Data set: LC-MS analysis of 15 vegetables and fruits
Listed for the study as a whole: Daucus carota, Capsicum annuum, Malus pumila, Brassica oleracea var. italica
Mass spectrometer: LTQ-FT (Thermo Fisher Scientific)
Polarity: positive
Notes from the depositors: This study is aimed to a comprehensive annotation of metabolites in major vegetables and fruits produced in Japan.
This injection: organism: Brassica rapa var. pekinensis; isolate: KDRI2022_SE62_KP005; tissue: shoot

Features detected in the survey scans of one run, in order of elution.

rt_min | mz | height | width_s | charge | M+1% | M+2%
99.25 | 664.457 | 5.8e3 | 77 | - | - | -
99.32 | 600.463 | 3.5e4 | 17 | - | - | -
99.32 | 633.414 | 2.6e4 | 38 | 1 | 37 | 25
99.32 | 617.418 | 2.4e4 | 51 | 1 | 42 | -
99.32 | 583.443 | 9.4e3 | 12 | - | - | -
99.32 | 688.201 | 8.8e3 | 77 | - | - | -
99.32 | 1250.689 | 7.8e3 | 26 | - | - | -
99.32 | 613.689 | 7.8e3 | 77 | - | - | -
99.32 | 671.369 | 6.5e3 | 37 | - | - | -
99.39 | 621.398 | 1.2e4 | 27 | - | - | -
99.39 | 429.089 | 1.2e4 | 42 | - | - | -
99.46 | 445.120 | 3.9e4 | 33 | 1 | 47 | 26
99.46 | 463.131 | 1.5e4 | 27 | - | - | -
99.46 | 428.336 | 7.5e3 | 106 | - | - | -
99.46 | 663.447 | 7.4e3 | 47 | - | - | -
99.53 | 371.101 | 1.1e4 | 47 | 1 | 34 | -
99.53 | 596.158 | 7.5e3 | 130 | - | - | -
99.53 | 560.307 | 7.3e3 | 40 | - | - | -
99.53 | 357.244 | 5.0e3 | 29 | - | - | -
99.62 | 654.583 | 2.1e4 | 102 | - | - | -
99.62 | 581.400 | 1.6e4 | 55 | 1 | 41 | -
99.62 | 795.605 | 9.3e3 | 37 | - | - | -
99.62 | 265.253 | 5.1e3 | 29 | - | - | -
99.72 | 556.442 | 3.0e4 | 29 | - | - | -
99.72 | 577.372 | 1.4e4 | 29 | - | - | -
99.72 | 738.231 | 1.1e4 | 196 | - | - | -
99.72 | 356.070 | 6.7e3 | 83 | - | - | -
99.72 | 466.260 | 5.1e3 | 24 | - | - | -
99.79 | 310.310 | 2.0e4 | 85 | 1 | 23 | -
99.79 | 577.127 | 1.9e4 | 135 | 1 | 57 | 33
99.79 | 366.240 | 1.5e4 | 70 | - | - | -
99.79 | 350.267 | 1.3e4 | 63 | - | - | -
99.87 | 594.159 | 2.5e4 | 146 | - | - | -
99.87 | 642.381 | 1.3e4 | 16 | - | - | -
99.94 | 355.069 | 1.6e4 | 149 | - | - | -
99.94 | 669.607 | 8.5e3 | 53 | - | - | -
99.94 | 663.316 | 8.3e3 | 31 | - | - | -
99.94 | 1037.273 | 5.4e3 | 22 | - | - | -
99.99 | 595.157 | 1.7e4 | 173 | - | - | -
99.99 | 937.870 | 1.2e4 | 41 | - | - | -
99.99 | 484.400 | 6.4e3 | 134 | - | - | -
99.99 | 464.289 | 4.5e3 | 35 | - | - | -
100.06 | 593.158 | 4.4e4 | 164 | - | - | -
100.06 | 512.417 | 3.5e4 | 26 | - | - | -
100.06 | 649.557 | 3.2e4 | 17 | 1 | 55 | -
100.06 | 355.285 | 1.9e4 | 21 | - | - | -
100.06 | 961.838 | 1.7e4 | 17 | - | - | -
100.06 | 533.347 | 1.6e4 | 17 | - | - | -
100.06 | 429.207 | 8.5e3 | 92 | - | - | -
100.06 | 663.210 | 6.3e3 | 37 | - | - | -
100.14 | 737.230 | 1.9e4 | 181 | - | - | -
100.14 | 1075.304 | 1.8e4 | 113 | 1 | 48 | -
100.14 | 959.666 | 1.3e4 | 59 | - | - | -
100.14 | 1087.324 | 1.2e4 | 141 | - | - | -
100.14 | 254.248 | 1.2e4 | 22 | - | - | -
100.14 | 1086.330 | 1.1e4 | 134 | - | - | -
100.22 | 359.327 | 2.4e4 | 23 | - | - | -
100.22 | 328.321 | 1.8e4 | 23 | - | - | -
100.22 | 482.404 | 1.7e4 | 24 | - | - | -
100.22 | 547.360 | 8.3e3 | 31 | - | - | -
100.22 | 480.283 | 6.4e3 | 51 | - | - | -
100.22 | 542.315 | 5.5e3 | 27 | - | - | -
100.22 | 528.303 | 4.6e3 | 46 | - | - | -
100.30 | 468.389 | 3.7e4 | 18 | - | - | -
100.30 | 410.237 | 6.4e3 | 23 | - | - | -
100.39 | 476.277 | 1.8e4 | 72 | - | - | -
100.39 | 564.885 | 7.4e3 | 111 | - | - | -
100.44 | 794.611 | 3.7e4 | 37 | 1 | 40 | -
100.44 | 1072.309 | 2.7e4 | 360 | 1 | 105 | 110
100.44 | 964.822 | 2.2e4 | 127 | - | - | -
100.44 | 613.860 | 2.2e4 | 23 | - | - | -
100.44 | 698.211 | 1.7e4 | 23 | - | - | -
100.44 | 198.185 | 1.7e4 | 169 | - | - | -
100.44 | 615.791 | 1.4e4 | 285 | - | - | -
100.44 | 702.533 | 1.2e4 | 53 | - | - | -
100.44 | 447.218 | 1.1e4 | 284 | - | - | -
100.44 | 655.559 | 1.1e4 | 31 | - | - | -
100.44 | 503.333 | 9.6e3 | 28 | - | - | -
100.50 | 686.202 | 5.3e4 | 403 | - | - | -
100.50 | 657.567 | 5.1e4 | 13 | - | - | -
100.50 | 677.019 | 4.6e4 | 307 | - | - | -
100.50 | 345.282 | 4.4e4 | 57 | 1 | 23 | -
100.50 | 1286.178 | 3.8e4 | 10 | 1 | 83 | -
100.50 | 673.218 | 3.6e4 | 45 | - | - | -
100.50 | 614.738 | 3.4e4 | 140 | - | - | -
100.50 | 638.216 | 2.9e4 | 28 | 1 | 57 | 41
100.50 | 843.092 | 2.6e4 | 139 | - | - | -
100.50 | 612.644 | 2.6e4 | 206 | - | - | -
100.50 | 747.085 | 2.5e4 | 124 | - | - | -
100.50 | 748.638 | 2.5e4 | 97 | - | - | -
100.50 | 674.481 | 2.3e4 | 212 | - | - | -
100.50 | 267.269 | 1.5e4 | 13 | - | - | -
100.50 | 426.290 | 1.5e4 | 54 | - | - | -
100.50 | 967.417 | 1.5e4 | 126 | - | - | -
100.50 | 663.454 | 1.4e4 | 54 | 1 | 50 | -
100.50 | 670.706 | 1.2e4 | 79 | - | - | -
100.50 | 279.232 | 1.0e4 | 15 | - | - | -
100.50 | 461.199 | 9.7e3 | 33 | - | - | -
100.50 | 694.495 | 8.8e3 | 56 | - | - | -
100.50 | 458.280 | 7.8e3 | 69 | - | - | -
100.55 | 618.424 | 2.7e4 | 15 | - | - | -
100.55 | 671.961 | 2.1e4 | 197 | - | - | -
100.55 | 610.565 | 2.1e4 | 305 | - | - | -
100.55 | 684.615 | 2.1e4 | 23 | 1 | 49 | -
100.55 | 338.342 | 2.0e4 | 100 | - | - | -
100.55 | 628.198 | 1.8e4 | 83 | - | - | -
100.55 | 394.353 | 1.2e4 | 20 | - | - | -
100.55 | 702.213 | 1.2e4 | 31 | - | - | -
100.55 | 834.625 | 1.1e4 | 33 | - | - | -
100.55 | 629.193 | 1.0e4 | 42 | - | - | -
100.55 | 281.247 | 8.2e3 | 33 | - | - | -
100.55 | 464.278 | 7.5e3 | 61 | - | - | -
100.55 | 965.808 | 7.4e3 | 30 | - | - | -
100.61 | 658.517 | 2.6e4 | 37 | - | - | -
100.61 | 408.277 | 9.9e3 | 98 | - | - | -
100.61 | 372.329 | 9.7e3 | 53 | - | - | -
100.69 | 249.206 | 2.2e4 | 294 | - | - | -
100.69 | 350.326 | 2.1e4 | 24 | - | - | -
100.69 | 679.444 | 1.1e4 | 17 | - | - | -
100.69 | 364.341 | 8.4e3 | 41 | - | - | -
100.69 | 239.212 | 8.3e3 | 41 | - | - | -
100.69 | 635.114 | 6.8e3 | 45 | - | - | -
100.69 | 355.233 | 6.3e3 | 47 | - | - | -
100.77 | 440.270 | 1.1e4 | 68 | - | - | -
100.77 | 494.292 | 7.7e3 | 42 | - | - | -
100.84 | 614.486 | 3.1e4 | 57 | - | - | -
100.84 | 341.254 | 1.2e4 | 20 | - | - | -
100.84 | 509.402 | 9.6e3 | 36 | - | - | -
100.90 | 669.377 | 4.5e4 | 10 | - | - | -
100.90 | 607.254 | 1.7e4 | 14 | - | - | -
100.90 | 428.337 | 1.5e4 | 27 | - | - | -
100.90 | 635.414 | 1.3e4 | 75 | - | - | -
100.90 | 465.379 | 9.7e3 | 34 | - | - | -
100.90 | 702.540 | 8.7e3 | 24 | - | - | -
100.90 | 355.299 | 6.2e3 | 60 | - | - | -
100.95 | 482.406 | 3.4e4 | 43 | 1 | 24 | -
100.95 | 686.186 | 2.9e4 | 71 | 1 | 59 | 56
100.95 | 522.290 | 8.7e3 | 38 | - | - | -
100.95 | 634.117 | 5.9e3 | 34 | - | - | -
101.01 | 570.459 | 3.8e4 | 77 | 1 | 48 | -
101.01 | 639.280 | 3.8e4 | 18 | - | - | -
101.01 | 591.389 | 1.8e4 | 49 | - | - | -
101.01 | 700.195 | 8.9e3 | 22 | - | - | -
101.01 | 669.157 | 5.0e3 | 27 | - | - | -
101.01 | 598.346 | 4.6e3 | 30 | - | - | -
101.07 | 618.426 | 3.9e4 | 15 | 1 | 57 | -
101.07 | 655.275 | 2.7e4 | 27 | - | - | -
101.07 | 438.380 | 1.7e4 | 42 | 1 | 35 | -
101.07 | 421.352 | 1.4e4 | 34 | - | - | -
101.07 | 717.533 | 6.9e3 | 24 | - | - | -
101.07 | 612.457 | 6.3e3 | 27 | - | - | -
101.07 | 574.310 | 5.0e3 | 27 | - | - | -
101.14 | 524.305 | 7.9e3 | 101 | - | - | -
101.14 | 466.266 | 6.9e3 | 34 | - | - | -
101.20 | 377.326 | 1.6e4 | 33 | - | - | -
101.20 | 394.353 | 9.6e3 | 39 | - | - | -
101.20 | 401.291 | 8.1e3 | 36 | - | - | -
101.20 | 600.413 | 7.4e3 | 30 | - | - | -
101.20 | 564.885 | 6.7e3 | 53 | - | - | -
101.26 | 675.749 | 3.0e4 | 54 | - | - | -
101.26 | 624.408 | 2.4e4 | 24 | - | - | -
101.26 | 540.306 | 8.7e3 | 40 | - | - | -
101.26 | 702.205 | 6.6e3 | 22 | - | - | -
101.26 | 628.202 | 5.6e3 | 33 | - | - | -
101.33 | 959.677 | 1.1e4 | 38 | - | - | -
101.33 | 676.380 | 5.6e3 | 38 | - | - | -
101.40 | 780.521 | 9.7e3 | 22 | - | - | -
101.40 | 847.077 | 9.6e3 | 39 | - | - | -
101.40 | 350.326 | 9.2e3 | 32 | - | - | -
101.40 | 839.161 | 8.3e3 | 38 | - | - | -
101.40 | 565.565 | 7.1e3 | 61 | - | - | -
101.46 | 653.488 | 6.2e3 | 24 | - | - | -
101.51 | 642.572 | 1.3e4 | 60 | - | - | -
101.51 | 364.342 | 9.5e3 | 44 | - | - | -
101.51 | 685.608 | 5.5e3 | 31 | - | - | -
101.55 | 558.312 | 7.2e3 | 43 | - | - | -
101.60 | 352.319 | 1.2e4 | 17 | - | - | -
101.60 | 1073.300 | 7.6e3 | 17 | - | - | -
101.60 | 339.346 | 4.8e3 | 35 | - | - | -
101.65 | 673.217 | 3.0e4 | 91 | - | - | -
101.65 | 1286.186 | 1.6e4 | 16 | - | - | -
101.65 | 955.860 | 8.6e3 | 52 | - | - | -
101.65 | 1264.162 | 6.8e3 | 36 | - | - | -
101.65 | 283.280 | 5.9e3 | 17 | - | - | -
101.73 | 526.432 | 4.7e4 | 28 | 1 | 28 | -
101.73 | 547.360 | 1.6e4 | 81 | - | - | -
101.73 | 319.299 | 1.4e4 | 17 | - | - | -
101.73 | 509.407 | 9.4e3 | 19 | - | - | -
101.73 | 484.275 | 7.4e3 | 121 | - | - | -
101.73 | 438.268 | 4.8e3 | 27 | - | - | -
101.78 | 500.274 | 9.6e3 | 32 | - | - | -
101.78 | 526.293 | 6.8e3 | 41 | - | - | -
101.84 | 326.305 | 1.9e4 | 14 | - | - | -
101.84 | 638.596 | 1.3e4 | 12 | - | - | -
101.84 | 510.289 | 7.6e3 | 24 | - | - | -
101.84 | 428.249 | 6.2e3 | 36 | - | - | -
101.84 | 464.288 | 6.1e3 | 46 | - | - | -
101.84 | 488.270 | 5.0e3 | 23 | - | - | -
101.88 | 482.405 | 2.9e4 | 24 | 1 | 27 | -
101.88 | 503.333 | 1.5e4 | 21 | - | - | -
